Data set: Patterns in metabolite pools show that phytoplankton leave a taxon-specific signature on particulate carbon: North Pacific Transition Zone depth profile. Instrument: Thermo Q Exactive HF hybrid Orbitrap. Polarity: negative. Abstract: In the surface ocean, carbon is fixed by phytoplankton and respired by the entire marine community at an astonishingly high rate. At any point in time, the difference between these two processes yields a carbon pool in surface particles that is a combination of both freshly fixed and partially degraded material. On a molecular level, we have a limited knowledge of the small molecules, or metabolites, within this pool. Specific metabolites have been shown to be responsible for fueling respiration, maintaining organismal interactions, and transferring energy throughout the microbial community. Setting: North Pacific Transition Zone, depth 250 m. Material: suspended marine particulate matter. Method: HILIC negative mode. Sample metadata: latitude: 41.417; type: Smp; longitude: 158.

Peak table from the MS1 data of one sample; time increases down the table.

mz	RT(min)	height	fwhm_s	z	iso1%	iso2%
268.072	8.27	2.7e5	65	-	-	-
143.034	8.27	1.3e5	8	-	-	-
82.040	8.29	1.5e5	9	-	-	-
167.053	8.29	1.2e5	9	-	-	-
102.055	8.32	1.3e5	14	-	-	-
226.054	8.32	1.1e5	7	-	-	-
125.899	8.33	3.1e5	27	-	-	-
98.024	8.33	1.4e5	15	-	-	-
137.940	8.35	1.2e5	25	-	-	-
61.028	8.36	2.4e5	8	-	-	-
171.139	8.36	1.3e5	33	-	-	-
112.998	8.36	1.0e5	8	-	-	-
124.051	8.38	2.2e5	8	-	-	-
171.067	8.38	1.4e5	11	-	-	-
138.019	8.38	1.1e5	10	-	-	-
170.996	8.39	4.3e5	133	-	-	-
61.005	8.39	2.4e5	14	-	-	-
150.041	8.41	3.6e5	11	-	-	-
129.091	8.41	1.9e5	93	-	-	-
127.896	8.41	1.5e5	9	-	-	-
159.067	8.41	1.3e5	8	-	-	-
144.975	8.41	1.2e5	10	-	-	-
61.037	8.42	1.5e5	10	-	-	-
186.078	8.42	8.6e4	5	-	-	-
91.029	8.44	3.6e5	7	-	-	-
140.071	8.44	1.6e5	7	-	-	-
164.035	8.44	1.3e5	23	-	-	-
163.062	8.44	1.3e5	6	-	-	-
145.051	8.45	3.6e5	16	-	-	-
105.045	8.45	2.7e5	6	-	-	-
131.036	8.45	2.0e5	6	-	-	-
121.051	8.45	1.7e5	6	-	-	-
134.035	8.45	1.7e5	10	-	-	-
157.051	8.47	1.8e5	14	-	-	-
61.027	8.48	3.5e5	23	-	-	-
112.985	8.48	1.1e5	8	-	-	-
82.029	8.51	2.2e5	23	-	-	-
98.024	8.53	1.3e5	5	-	-	-
86.024	8.54	1.8e5	5	-	-	-
268.740	8.54	1.8e5	7	-	-	-
92.024	8.54	1.7e5	11	-	-	-
266.741	8.54	1.5e5	9	-	-	-
132.984	8.54	8.2e4	6	-	-	-
61.006	8.56	1.5e5	13	-	-	-
105.045	8.56	1.3e5	5	-	-	-
143.034	8.56	1.3e5	8	-	-	-
60.974	8.57	2.1e5	27	-	-	-
61.998	8.57	1.7e5	12	-	-	-
76.990	8.57	1.2e5	17	-	-	-
256.785	8.60	4.0e5	9	-	-	-
307.678	8.64	4.0e5	51	-	-	-
260.781	8.64	3.7e5	15	-	-	-
101.023	8.64	1.8e5	47	-	-	-
98.966	8.64	1.4e5	16	-	-	-
296.689	8.65	2.4e5	14	-	-	-
313.696	8.67	2.4e5	14	-	-	-
311.698	8.67	2.2e5	14	-	-	-
124.121	8.68	1.8e5	12	-	-	-
219.898	8.68	1.3e5	15	-	-	-
112.985	8.70	1.4e5	8	-	-	-
221.896	8.71	2.0e5	23	-	-	-
61.003	8.73	3.6e5	7	-	-	-
157.050	8.73	1.2e5	7	-	-	-
160.842	8.74	4.1e5	24	-	-	-
180.827	8.74	3.9e5	17	-	-	-
137.940	8.74	9.9e4	8	-	-	-
227.560	8.77	2.7e5	34	-	-	-
249.971	8.77	9.8e4	7	-	-	-
302.033	8.79	1.0e5	7	-	-	-
138.019	8.80	9.8e4	7	-	-	-
95.979	8.82	1.6e5	9	-	-	-
292.005	8.85	4.3e5	43	-	-	-
145.051	8.87	3.3e5	6	-	-	-
123.055	8.87	2.1e5	19	-	-	-
143.920	8.87	1.9e5	39	-	-	-
80.877	8.87	1.5e5	8	-	-	-
82.040	8.88	2.2e5	13	-	-	-
80.929	8.88	1.6e5	21	-	-	-
82.029	8.88	1.5e5	9	-	-	-
78.931	8.90	1.7e5	19	-	-	-
129.055	8.90	1.2e5	22	-	-	-
91.039	8.90	1.0e5	5	-	-	-
60.979	8.91	2.5e5	67	-	-	-
110.035	8.93	1.4e5	9	-	-	-
88.003	8.94	1.7e5	68	-	-	-
227.563	8.96	2.4e5	26	-	-	-
61.003	9.00	2.6e5	11	-	-	-
141.922	9.00	1.9e5	32	-	-	-
94.913	9.00	1.2e5	15	-	-	-
60.974	9.02	2.1e5	8	-	-	-
61.009	9.02	1.8e5	22	-	-	-
124.051	9.03	1.3e5	21	-	-	-
120.056	9.05	1.4e5	7	-	-	-
102.988	9.07	1.6e5	40	-	-	-
144.921	9.07	1.2e5	12	-	-	-
177.869	9.08	2.4e5	22	-	-	-
290.007	9.10	4.0e5	42	-	-	-
158.845	9.10	2.4e5	42	-	-	-
98.024	9.10	1.3e5	25	-	-	-
175.871	9.10	1.3e5	7	-	-	-
112.985	9.11	1.2e5	16	-	-	-
296.689	9.13	2.1e5	20	-	-	-
91.039	9.13	1.2e5	10	-	-	-
221.896	9.14	2.5e5	17	-	-	-
162.840	9.14	2.5e5	41	-	-	-
263.740	9.17	2.8e5	20	-	-	-
313.697	9.17	2.3e5	17	-	-	-
298.687	9.17	2.1e5	42	-	-	-
81.045	9.17	1.2e5	7	-	-	-
132.056	9.19	4.5e5	14	-	-	-
92.024	9.19	3.7e5	7	-	-	-
145.051	9.19	3.3e5	5	-	-	-
68.013	9.19	3.3e5	7	-	-	-
82.029	9.19	2.6e5	14	-	-	-
82.040	9.19	2.6e5	13	-	-	-
123.055	9.19	2.0e5	26	-	-	-
96.911	9.19	1.7e5	26	-	-	-
94.913	9.19	1.5e5	8	-	-	-
114.019	9.19	9.8e4	9	-	-	-
394.818	9.21	3.9e5	17	-	-	-
76.969	9.21	1.3e5	40	-	-	-
304.681	9.21	9.2e4	6	-	-	-
226.054	9.22	1.2e5	15	-	-	-
300.684	9.22	1.1e5	15	-	-	-
72.992	9.24	1.5e5	8	-	-	-
199.170	9.24	1.1e5	5	-	-	-
60.957	9.27	3.5e5	49	-	-	-
124.051	9.27	1.4e5	12	-	-	-
339.905	9.28	3.8e5	15	-	-	-
61.002	9.28	3.1e5	6	-	-	-
256.785	9.28	3.0e5	14	-	-	-
311.698	9.28	2.1e5	22	-	-	-
258.783	9.30	4.5e5	16	-	-	-
260.781	9.30	3.2e5	13	-	-	-
60.980	9.30	2.4e5	10	-	-	-
61.004	9.30	2.1e5	18	-	-	-
76.990	9.31	1.9e5	25	-	-	-
100.985	9.31	1.8e5	35	-	-	-
61.036	9.33	2.8e5	20	-	-	-
135.944	9.34	2.6e5	33	-	-	-
116.928	9.34	1.3e5	14	-	-	-
203.869	9.34	9.9e4	7	-	-	-
158.008	9.34	9.8e4	7	-	-	-
60.974	9.36	1.7e5	7	-	-	-
103.998	9.36	1.4e5	12	-	-	-
151.039	9.36	1.1e5	8	-	-	-
212.835	9.38	2.7e5	9	-	-	-
75.994	9.38	1.5e5	47	-	-	-
157.015	9.38	1.4e5	22	-	-	-
268.740	9.38	1.2e5	26	-	-	-
90.970	9.39	4.1e5	40	-	-	-
61.010	9.39	1.9e5	37	-	-	-
266.742	9.39	1.3e5	19	-	-	-
132.984	9.41	1.5e5	21	-	-	-
216.831	9.41	1.2e5	9	-	-	-
214.833	9.42	3.3e5	8	-	-	-
255.736	9.42	2.4e5	7	-	-	-
127.896	9.42	2.3e5	14	-	-	-
60.975	9.42	1.7e5	11	-	-	-
221.801	9.42	1.4e5	8	-	-	-
95.979	9.42	1.1e5	11	-	-	-
261.730	9.44	2.1e5	8	-	-	-
350.868	9.44	1.2e5	7	-	-	-
138.019	9.44	1.1e5	31	-	-	-
268.072	9.45	1.8e5	22	-	-	-
215.781	9.47	3.9e5	8	-	-	-
211.786	9.47	3.3e5	8	-	-	-
61.027	9.47	2.8e5	8	-	-	-
223.798	9.47	2.0e5	12	-	-	-
217.779	9.48	1.5e5	7	-	-	-
213.073	9.48	1.1e5	16	-	-	-
180.813	9.50	4.0e5	12	-	-	-
237.125	9.50	1.6e5	56	-	-	-
249.971	9.50	1.1e5	40	-	-	-
136.877	9.53	1.8e5	16	-	-	-
86.024	9.54	1.1e5	15	-	-	-
158.008	9.56	9.8e4	7	-	-	-
60.979	9.57	1.8e5	15	-	-	-
138.874	9.57	1.7e5	13	-	-	-
157.051	9.60	1.1e5	29	-	-	-
173.828	9.62	2.0e5	15	-	-	-
61.036	9.62	1.9e5	13	-	-	-
162.842	9.63	1.8e5	24	-	-	-
98.024	9.63	1.2e5	13	-	-	-
95.979	9.63	1.0e5	7	-	-	-
91.039	9.63	5.6e4	10	-	-	-
155.911	9.65	4.4e5	30	-	-	-
136.891	9.65	2.5e5	37	-	-	-
199.805	9.65	7.3e4	9	-	-	-
157.908	9.66	3.8e5	27	-	-	-
60.948	9.66	2.4e5	15	-	-	-
163.062	9.66	1.0e5	10	-	-	-
169.098	9.66	7.7e4	32	-	-	-
172.841	9.68	1.6e5	16	-	-	-
174.839	9.69	2.2e5	17	-	-	-
61.004	9.69	1.5e5	6	-	-	-
176.836	9.69	1.5e5	17	-	-	-
164.839	9.71	2.0e5	7	-	-	-
117.018	9.71	8.1e4	12	-	-	-
171.067	9.71	7.9e4	8	-	-	-
